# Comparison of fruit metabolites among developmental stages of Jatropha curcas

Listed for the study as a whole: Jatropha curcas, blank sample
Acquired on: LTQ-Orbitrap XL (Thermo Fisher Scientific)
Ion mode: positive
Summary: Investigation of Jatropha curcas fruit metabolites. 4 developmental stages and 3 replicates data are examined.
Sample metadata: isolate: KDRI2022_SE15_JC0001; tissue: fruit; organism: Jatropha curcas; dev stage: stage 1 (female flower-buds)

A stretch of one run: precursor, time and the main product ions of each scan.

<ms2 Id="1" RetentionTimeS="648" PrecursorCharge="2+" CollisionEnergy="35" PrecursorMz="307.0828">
<masses>130.0658 131.0617 175.0461 178.9915 186.9622 202.0199 209.0826 234.9774 242.8086 244.0541 245.1959 260.9021 261.9442 265.3795 266.0081 269.7923 270.7836 275.6674 276.6753 279.9223 288.1585 289.0947 298.6133 299.3290 355.0606 356.1397 357.1374 381.0204 409.0906 484.0728 485.1036 486.2088 538.1694 539.2894</masses>
<heights>96.7 4.4 5.0 3.5 3.2 13.0 4.8 4.7 28.7 21.4 6.3 5.7 4.5 5.6 13.2 37.7 3.9 43.4 6.0 26.1 7.0 10.3 78.2 20.0 100.0 16.0 8.9 7.1 15.3 51.2 8.9 5.1 12.1 3.7</heights>
</ms2>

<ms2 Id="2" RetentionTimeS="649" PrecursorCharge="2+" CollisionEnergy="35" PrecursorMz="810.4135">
<masses>665.7572 666.4933 679.8683 680.5097 722.7354 723.5784 736.7067 737.5938 788.3155 789.1372 794.0441 801.8337 802.5490 994.4172 1065.4014 1066.4257 1164.5116 1165.4949 1166.4729 1221.5367 1222.5129</masses>
<heights>5.8 11.7 21.4 39.6 14.1 3.7 100.0 18.8 14.3 4.7 4.7 31.7 27.0 4.8 8.0 7.0 18.0 14.5 4.0 6.5 6.9</heights>
</ms2>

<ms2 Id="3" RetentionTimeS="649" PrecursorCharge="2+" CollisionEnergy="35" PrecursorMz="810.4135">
<masses>308.1997 456.2274 666.0312 666.9071 680.0477 681.0092 722.6389 723.7026 727.8954 736.3520 737.0933 787.8343 788.7828 792.7770 793.5091 801.6890 802.4714 994.3748 1065.4368 1066.4807 1067.6201 1164.4451 1165.5050 1166.5901 1221.4818 1222.5195 1223.6958 1358.6293</masses>
<heights>6.5 3.9 18.7 4.4 89.1 17.2 20.0 6.4 8.8 100.0 93.3 18.2 15.7 3.3 10.4 25.3 4.0 7.5 13.5 7.6 3.2 35.6 19.8 7.2 11.0 10.2 3.4 3.1</heights>
</ms2>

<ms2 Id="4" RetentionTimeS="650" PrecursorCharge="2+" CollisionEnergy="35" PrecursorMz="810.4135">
<masses>308.1987 456.1416 666.0931 667.0526 679.7817 680.4089 681.1323 722.3024 723.0384 727.5992 736.3909 737.1469 787.7413 788.5998 793.0872 794.0106 801.4702 802.1084 994.3435 1065.4644 1066.4010 1164.4719 1165.5422 1166.5375 1221.4919 1222.5223</masses>
<heights>3.5 3.3 17.4 3.8 45.1 34.6 15.2 6.8 13.9 3.1 83.2 100.0 13.6 14.8 6.3 7.8 10.4 39.3 6.4 9.0 5.3 25.3 15.8 6.6 10.7 4.9</heights>
</ms2>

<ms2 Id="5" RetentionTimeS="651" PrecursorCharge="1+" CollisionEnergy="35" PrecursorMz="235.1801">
<masses>86.0844 87.0580 151.0362 166.0989 218.0353</masses>
<heights>100.0 39.3 10.6 74.1 9.7</heights>
</ms2>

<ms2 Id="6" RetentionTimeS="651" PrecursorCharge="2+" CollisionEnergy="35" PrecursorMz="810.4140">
<masses>308.1961 538.1848 666.0964 666.8726 680.0238 680.9984 722.5940 723.6020 727.6425 728.2915 736.3300 737.1183 738.0261 788.1782 792.9920 793.8091 795.1501 801.7543 802.6012 994.5298 1065.3516 1066.3481 1164.4774 1165.5093 1166.4989 1221.4872 1222.5483 1223.4998</masses>
<heights>4.0 4.2 21.5 3.9 82.4 14.1 20.0 6.3 4.4 4.1 100.0 83.0 7.3 33.3 6.9 6.8 3.3 22.7 4.7 7.2 13.5 9.0 29.3 22.3 4.3 10.9 8.7 3.7</heights>
</ms2>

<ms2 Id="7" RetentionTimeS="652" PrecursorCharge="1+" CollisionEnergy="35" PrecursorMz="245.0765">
<masses>112.9945 227.0998</masses>
<heights>100.0 6.0</heights>
</ms2>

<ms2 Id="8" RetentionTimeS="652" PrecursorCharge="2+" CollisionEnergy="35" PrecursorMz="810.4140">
<masses>666.0916 667.0348 679.8260 680.5850 681.5567 722.4332 723.1419 727.6905 736.5853 737.5911 788.0118 789.0077 793.2480 794.1060 801.7843 802.5397 994.3992 1065.4553 1066.4751 1164.4792 1165.5361 1166.4987 1221.4856 1222.5316</masses>
<heights>10.3 3.6 28.8 27.7 3.0 8.6 6.5 3.5 100.0 22.5 16.6 5.3 5.5 3.0 22.2 5.3 4.5 7.7 5.4 19.0 10.6 4.0 8.1 4.7</heights>
</ms2>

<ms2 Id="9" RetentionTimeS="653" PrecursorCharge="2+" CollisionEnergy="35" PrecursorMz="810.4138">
<masses>665.7850 666.5591 679.8101 680.5045 722.6542 727.6489 736.6039 737.5286 787.7786 788.5886 793.2042 794.1595 801.9228 994.4008 1065.3955 1066.3845 1164.5081 1165.4885 1166.4526 1221.4956 1222.5837</masses>
<heights>6.8 9.1 25.9 28.6 14.0 3.7 100.0 20.2 7.5 8.3 8.0 3.5 16.3 4.6 8.8 5.5 20.2 11.4 3.8 8.2 5.6</heights>
</ms2>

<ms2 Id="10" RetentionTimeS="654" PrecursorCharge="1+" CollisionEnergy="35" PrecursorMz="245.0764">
<masses>113.0827</masses>
<heights>100.0</heights>
</ms2>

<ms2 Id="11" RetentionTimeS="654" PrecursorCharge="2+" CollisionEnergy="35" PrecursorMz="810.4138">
<masses>666.0468 680.0519 681.0884 722.6193 727.9308 736.5701 737.5298 788.0950 789.1077 793.2468 793.9869 801.8823 994.4020 1065.3867 1066.4092 1164.4406 1165.4751 1166.4452 1221.5024 1222.5115</masses>
<heights>13.8 52.5 12.1 12.4 3.3 100.0 20.9 16.6 4.7 5.4 3.1 35.8 4.5 8.0 5.4 19.3 13.4 4.6 7.8 4.0</heights>
</ms2>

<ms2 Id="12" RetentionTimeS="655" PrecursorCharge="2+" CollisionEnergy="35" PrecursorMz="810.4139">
<masses>666.1194 666.9717 679.8869 680.4913 681.5173 722.5731 723.4929 727.9988 736.5825 737.5448 787.7781 788.5188 793.1024 794.1587 801.3222 802.0303 994.3288 1065.4036 1066.5157 1164.4491 1165.4663 1166.4626 1221.4988 1222.4905</masses>
<heights>14.2 3.7 36.1 24.2 4.0 13.8 3.2 3.2 100.0 14.1 7.5 10.3 5.9 4.0 4.9 12.4 5.0 9.0 5.1 20.2 12.4 4.9 9.2 4.3</heights>
</ms2>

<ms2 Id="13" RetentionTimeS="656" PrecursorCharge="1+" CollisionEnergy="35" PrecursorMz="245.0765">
<masses>113.0475</masses>
<heights>100.0</heights>
</ms2>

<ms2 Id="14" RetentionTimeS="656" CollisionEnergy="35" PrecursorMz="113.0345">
<masses>57.0388 67.0780 68.0628 69.0969 70.0619 71.0900 72.0481 73.0536 78.9935 83.0498 85.0465 90.8610 93.8578 95.1083 96.0845 98.0509</masses>
<heights>3.1 17.5 11.4 16.6 73.6 30.6 6.1 5.3 3.8 7.9 100.0 26.9 4.6 60.8 43.7 3.4</heights>
</ms2>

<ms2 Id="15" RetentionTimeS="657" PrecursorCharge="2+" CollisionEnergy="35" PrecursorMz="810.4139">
<masses>308.2625 665.9763 666.6972 680.1754 680.9966 722.4021 723.0484 736.7315 737.4810 788.4501 793.7310 801.8495 802.5731 994.3257 995.3958 1065.3796 1066.4358 1164.4934 1165.4438 1166.4683 1221.4551 1222.3999</masses>
<heights>3.7 6.3 13.3 56.2 14.4 4.8 11.3 100.0 32.3 19.2 4.9 21.7 39.9 3.1 4.2 6.5 7.0 13.2 19.4 7.7 4.8 8.5</heights>
</ms2>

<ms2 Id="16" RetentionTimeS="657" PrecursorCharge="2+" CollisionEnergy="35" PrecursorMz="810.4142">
<masses>666.1205 679.8072 680.5070 722.6647 736.5744 737.5666 788.0939 793.1348 793.9863 801.8753 994.4183 1065.4518 1066.4722 1164.4392 1165.4467 1166.3868 1221.5547 1222.4878</masses>
<heights>13.8 30.5 31.9 12.1 100.0 17.1 16.7 5.8 3.9 15.6 4.0 7.4 4.1 14.0 10.1 6.1 7.4 3.3</heights>
</ms2>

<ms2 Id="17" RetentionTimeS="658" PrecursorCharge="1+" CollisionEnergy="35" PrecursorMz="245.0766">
<masses>113.0404</masses>
<heights>100.0</heights>
</ms2>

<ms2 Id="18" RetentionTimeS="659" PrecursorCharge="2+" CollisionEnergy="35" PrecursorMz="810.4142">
<masses>308.2068 665.8122 666.5401 679.8493 680.5434 722.3792 723.1462 736.2477 736.8774 737.9301 787.7691 788.5278 793.4637 802.0855 803.0479 994.4641 995.4502 1065.3999 1066.4380 1164.4435 1165.4622 1166.4946 1221.5846 1222.5663</masses>
<heights>3.6 5.8 12.3 25.0 40.6 5.7 11.2 13.5 100.0 4.1 4.9 14.9 3.1 62.5 6.1 3.4 3.5 7.5 7.4 17.8 17.9 5.2 7.5 6.5</heights>
</ms2>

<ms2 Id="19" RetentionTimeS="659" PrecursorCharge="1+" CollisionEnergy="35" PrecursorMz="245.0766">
<masses>112.9883</masses>
<heights>100.0</heights>
</ms2>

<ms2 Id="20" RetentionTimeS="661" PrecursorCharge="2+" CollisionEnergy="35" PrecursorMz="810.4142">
<masses>666.1351 666.9789 680.1396 681.0396 722.3824 723.1090 736.6922 737.5141 788.2595 788.9755 794.0450 802.0399 803.0468 994.3495 1065.3827 1066.4380 1164.5303 1165.5201 1166.4711 1221.5142 1222.5063</masses>
<heights>13.4 3.8 54.7 9.4 6.2 11.0 100.0 17.0 16.5 3.0 3.8 59.6 4.1 4.2 7.9 5.2 18.3 16.0 4.0 7.5 6.4</heights>
</ms2>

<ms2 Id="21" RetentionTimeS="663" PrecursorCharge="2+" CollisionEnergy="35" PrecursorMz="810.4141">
<masses>666.2177 667.0768 680.1813 681.0335 722.3588 723.0899 736.3900 737.1080 788.2260 789.0421 793.4568 801.9317 802.5837 995.3682 1065.3616 1066.3805 1164.4432 1165.4465 1166.4092 1221.6206 1222.5520</masses>
<heights>18.3 3.7 56.9 17.9 4.3 15.1 35.4 100.0 15.1 8.0 7.2 29.2 34.2 4.8 4.9 8.1 14.6 19.8 7.0 6.1 8.9</heights>
</ms2>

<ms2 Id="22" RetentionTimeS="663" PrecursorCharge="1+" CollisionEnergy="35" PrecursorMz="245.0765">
<masses>113.0250</masses>
<heights>100.0</heights>
</ms2>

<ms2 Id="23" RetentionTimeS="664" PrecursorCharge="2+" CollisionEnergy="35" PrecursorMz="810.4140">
<masses>308.2089 456.3346 555.2642 666.1307 667.1925 680.0544 681.0137 722.3480 723.0801 727.7296 736.4078 737.1142 787.8856 788.6996 793.1749 794.0908 801.7457 802.5626 994.4755 995.4440 1065.3887 1066.4863 1164.4745 1165.4824 1166.4402 1221.4626 1222.5144 1223.6357</masses>
<heights>4.4 3.2 3.0 19.9 3.4 83.9 19.1 10.3 11.5 7.4 100.0 93.6 18.9 13.9 6.9 5.5 21.0 3.7 7.6 4.2 14.6 6.4 30.9 19.8 6.5 10.0 10.6 3.1</heights>
</ms2>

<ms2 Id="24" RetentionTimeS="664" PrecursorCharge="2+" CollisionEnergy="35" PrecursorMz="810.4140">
<masses>666.2123 667.0312 680.1781 680.9418 722.7169 723.5523 736.7382 737.5031 788.2769 789.0010 793.2154 794.1014 802.1518 802.9696 995.4460 1065.4760 1066.4469 1164.4647 1165.4557 1166.5437 1221.6473 1222.5769</masses>
<heights>14.6 3.5 53.0 10.3 12.8 4.7 100.0 20.8 10.9 5.7 4.5 4.5 59.6 5.6 4.0 6.4 8.2 13.9 18.8 3.9 5.4 8.9</heights>
</ms2>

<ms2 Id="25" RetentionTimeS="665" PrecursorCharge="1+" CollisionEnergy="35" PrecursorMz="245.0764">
<masses>113.0402</masses>
<heights>100.0</heights>
</ms2>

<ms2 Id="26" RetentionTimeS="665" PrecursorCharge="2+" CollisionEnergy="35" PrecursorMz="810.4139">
<masses>666.0869 680.0395 681.0344 722.3444 723.1413 727.7781 736.5823 737.6263 788.1232 789.1147 793.5898 801.8126 994.4819 1065.3979 1066.4424 1164.4695 1165.5024 1166.4751 1221.4854 1222.5596</masses>
<heights>13.2 46.1 10.0 6.8 9.7 4.4 100.0 16.1 14.9 3.4 7.0 13.9 3.5 6.8 4.2 16.8 11.2 3.4 6.8 6.0</heights>
</ms2>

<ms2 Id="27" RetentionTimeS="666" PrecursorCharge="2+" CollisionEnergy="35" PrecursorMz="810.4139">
<masses>308.2088 456.3066 666.0862 667.0088 679.9068 680.5852 722.7415 723.5775 736.1243 736.7477 737.5432 788.2112 788.9745 793.3394 794.0425 801.8057 802.5030 994.4431 1065.5192 1066.4941 1164.5127 1165.5248 1166.4648 1221.5298 1222.4795 1223.5266</masses>
<heights>3.4 3.3 15.5 4.5 34.1 37.9 14.5 5.0 4.7 100.0 21.2 16.3 5.8 4.0 4.1 32.4 39.6 3.9 7.6 6.7 16.8 18.6 4.6 6.4 8.2 3.4</heights>
</ms2>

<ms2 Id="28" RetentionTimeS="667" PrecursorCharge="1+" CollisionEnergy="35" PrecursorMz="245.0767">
<masses>113.0559</masses>
<heights>100.0</heights>
</ms2>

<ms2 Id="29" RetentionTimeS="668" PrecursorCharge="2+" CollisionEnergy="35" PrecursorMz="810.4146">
<masses>308.2852 665.8762 666.6302 679.8054 680.5797 722.5864 723.4274 727.6472 736.5916 737.7057 788.0805 793.2515 794.0818 801.7587 994.3738 1065.4111 1066.4111 1164.4408 1165.4911 1166.5194 1221.4590 1222.5720</masses>
<heights>3.1 9.4 8.4 27.7 34.2 14.4 3.4 4.1 100.0 15.7 14.6 5.7 3.4 13.3 4.2 7.7 4.8 18.4 12.9 4.3 8.7 5.9</heights>
</ms2>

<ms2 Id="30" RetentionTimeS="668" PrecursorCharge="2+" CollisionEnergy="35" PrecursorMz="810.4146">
<masses>308.2808 665.8174 666.5524 680.1467 681.0181 722.9026 728.2435 736.6902 737.4559 787.8989 788.5815 793.4619 794.1060 802.0861 803.0059 994.3820 1065.4598 1066.4738 1164.4336 1165.5222 1166.5033 1221.5654 1222.6295</masses>
<heights>3.1 5.8 12.3 57.5 13.7 17.1 3.2 100.0 17.2 6.0 14.9 4.1 3.0 52.9 4.5 3.8 6.5 6.2 15.7 17.8 4.2 8.1 7.2</heights>
</ms2>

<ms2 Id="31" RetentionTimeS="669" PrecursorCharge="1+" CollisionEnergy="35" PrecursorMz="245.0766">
<masses>113.0343</masses>
<heights>100.0</heights>
</ms2>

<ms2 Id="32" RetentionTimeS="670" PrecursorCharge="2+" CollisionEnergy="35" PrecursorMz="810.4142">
<masses>308.2939 439.0567 456.2406 555.1752 666.0880 667.0425 679.8078 680.5073 681.4525 722.4294 723.2628 727.7496 728.7219 736.3807 737.1435 787.8229 788.5363 793.2552 793.9716 801.7447 802.4996 994.3689 1065.4397 1066.5422 1164.4500 1165.4974 1166.4756 1221.5166 1222.5352 1223.5747</masses>
<heights>3.2 3.5 5.4 3.2 20.0 4.4 45.4 46.5 4.2 15.1 11.2 4.8 4.3 92.0 100.0 11.1 16.8 9.1 4.1 22.3 5.9 5.3 13.3 7.1 31.3 18.7 7.0 12.0 6.2 3.4</heights>
</ms2>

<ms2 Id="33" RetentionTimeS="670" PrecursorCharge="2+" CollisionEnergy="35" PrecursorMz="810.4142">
<masses>308.1809 666.2709 680.1169 680.9743 722.4527 723.2274 736.6981 737.5228 788.2493 789.0195 793.2485 794.0787 801.7906 802.4844 994.3772 995.3397 1065.3771 1066.4600 1164.4415 1165.4458 1166.4869 1221.4833 1222.5305</masses>
<heights>3.1 16.2 51.2 11.6 7.8 9.6 100.0 16.9 15.4 4.1 4.6 3.7 28.5 29.5 3.5 3.0 7.4 5.9 16.7 17.3 5.1 6.8 7.1</heights>
</ms2>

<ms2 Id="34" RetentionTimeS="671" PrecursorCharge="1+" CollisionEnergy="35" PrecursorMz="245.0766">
<masses>113.0685</masses>
<heights>100.0</heights>
</ms2>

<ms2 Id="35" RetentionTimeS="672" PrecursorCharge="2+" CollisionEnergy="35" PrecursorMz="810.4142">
<masses>665.7894 666.5250 679.7881 680.5789 722.6038 723.5369 728.1226 736.5637 737.5298 787.8283 788.5804 793.1180 794.0150 801.3629 802.0379 994.3821 1065.3933 1066.3940 1164.5480 1165.5542 1166.5012 1221.5087 1222.5796</masses>
<heights>7.6 7.7 29.6 29.5 11.0 3.6 5.2 100.0 19.3 10.5 8.6 5.8 3.9 4.9 10.8 4.0 6.0 4.3 18.4 12.4 4.0 8.7 5.4</heights>
</ms2>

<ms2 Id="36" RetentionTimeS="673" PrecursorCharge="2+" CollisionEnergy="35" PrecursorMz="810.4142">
<masses>308.1674 456.1989 538.2867 666.0054 666.9313 680.0289 681.0609 722.6242 723.5556 727.7355 736.3491 737.0710 737.9593 788.0648 789.0163 793.1364 793.9622 801.8710 994.3679 995.3941 1065.4775 1066.5046 1067.3813 1164.4569 1165.4769 1166.4093 1221.5157 1222.5347 1223.5156</masses>
<heights>3.6 3.7 3.5 20.1 4.8 87.7 15.2 21.3 5.8 5.7 100.0 90.2 8.5 28.9 6.0 7.9 8.4 26.3 5.4 3.5 13.2 7.3 3.0 35.4 16.9 6.2 11.0 7.0 4.6</heights>
</ms2>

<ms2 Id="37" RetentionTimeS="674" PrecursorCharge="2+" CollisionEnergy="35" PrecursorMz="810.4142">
<masses>308.2151 666.1786 679.8293 680.5319 722.7493 723.5317 728.0081 736.6705 737.5111 787.9765 788.6028 793.7652 802.0657 802.9946 994.5898 1065.4397 1066.5261 1164.4303 1165.5419 1166.5978 1221.4685 1222.5236</masses>
<heights>3.1 13.7 24.3 41.2 13.3 3.3 4.1 100.0 19.8 6.8 12.2 5.1 55.5 4.7 4.2 7.5 5.4 17.2 16.5 4.4 6.9 7.5</heights>
</ms2>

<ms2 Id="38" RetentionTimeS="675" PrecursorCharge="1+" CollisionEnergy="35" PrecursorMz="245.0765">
<masses>113.0695</masses>
<heights>100.0</heights>
</ms2>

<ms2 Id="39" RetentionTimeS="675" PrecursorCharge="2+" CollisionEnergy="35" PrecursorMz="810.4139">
<masses>308.2326 665.7969 666.5490 680.0703 681.0723 722.6793 727.8619 736.5579 737.4591 787.8254 788.4700 793.5944 801.8119 994.2997 1065.4692 1066.4785 1164.4259 1165.4764 1166.5531 1221.5437 1222.4993</masses>
<heights>3.2 9.7 6.6 52.5 10.4 13.9 3.7 100.0 18.2 9.4 9.0 4.6 14.6 5.0 8.6 5.1 19.7 11.5 4.4 7.0 5.5</heights>
</ms2>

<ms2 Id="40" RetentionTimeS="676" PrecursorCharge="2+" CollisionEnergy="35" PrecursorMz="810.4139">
<masses>666.2433 680.1193 681.0295 722.7236 723.4307 736.7254 737.5323 788.2346 789.0302 794.1723 801.8433 802.4871 994.3816 995.3260 1065.3884 1066.4504 1164.4768 1165.4808 1166.4739 1221.4243 1222.5437</masses>
<heights>12.3 49.8 14.2 12.5 6.4 100.0 19.0 15.3 5.6 4.8 20.5 38.9 3.6 3.2 6.5 6.8 13.5 17.1 4.7 6.5 8.1</heights>
</ms2>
